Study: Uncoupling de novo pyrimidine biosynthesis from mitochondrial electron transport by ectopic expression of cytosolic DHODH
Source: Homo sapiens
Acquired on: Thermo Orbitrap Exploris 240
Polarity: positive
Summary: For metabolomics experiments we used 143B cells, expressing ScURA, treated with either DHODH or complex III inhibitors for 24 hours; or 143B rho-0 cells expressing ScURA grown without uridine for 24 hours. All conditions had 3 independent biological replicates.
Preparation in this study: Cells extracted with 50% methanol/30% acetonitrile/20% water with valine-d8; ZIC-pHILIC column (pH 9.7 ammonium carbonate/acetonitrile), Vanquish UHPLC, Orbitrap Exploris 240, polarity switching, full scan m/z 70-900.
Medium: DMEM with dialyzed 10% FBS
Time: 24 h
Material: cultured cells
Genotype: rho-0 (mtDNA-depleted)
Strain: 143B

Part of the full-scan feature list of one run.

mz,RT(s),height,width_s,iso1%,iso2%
216.123,152,1.7e5,3,-,-
200.128,152,1.7e5,3,-,-
238.108,152,1.7e5,3,-,-
181.108,152,1.6e5,4,-,-
130.086,152,1.6e5,6,-,-
171.102,152,1.6e5,5,-,-
342.203,152,1.5e5,5,-,-
246.170,152,1.5e5,3,-,-
180.065,152,1.5e5,3,-,-
232.118,152,1.5e5,4,-,-
144.066,152,1.5e5,5,-,-
153.091,152,1.4e5,6,-,-
154.086,152,1.4e5,4,-,-
180.102,152,1.4e5,5,-,-
194.081,152,1.3e5,3,-,-
402.358,152,1.3e5,28,-,-
257.150,152,1.3e5,4,-,-
230.139,152,1.2e5,3,-,-
152.107,152,1.2e5,5,-,-
245.150,152,1.2e5,4,-,-
186.112,152,1.2e5,4,-,-
213.123,152,1.2e5,3,-,-
159.113,152,1.2e5,3,-,-
196.096,152,1.1e5,6,-,-
187.108,152,1.1e5,4,-,-
234.134,152,1.1e5,4,-,-
182.081,152,1.1e5,5,-,-
218.102,152,1.1e5,3,-,-
183.102,152,1.1e5,5,-,-
217.107,152,1.1e5,17,-,-
182.118,152,1.0e5,5,-,-
243.134,152,1.0e5,3,-,-
244.118,152,1.0e5,3,-,-
633.419,152,1.0e5,6,-,-
300.144,152,9.3e4,5,-,-
226.926,152,8.9e4,8,-,-
134.081,152,8.8e4,7,-,-
76.075,152,8.5e4,7,-,-
227.128,152,8.3e4,6,-,-
224.128,152,8.2e4,4,-,-
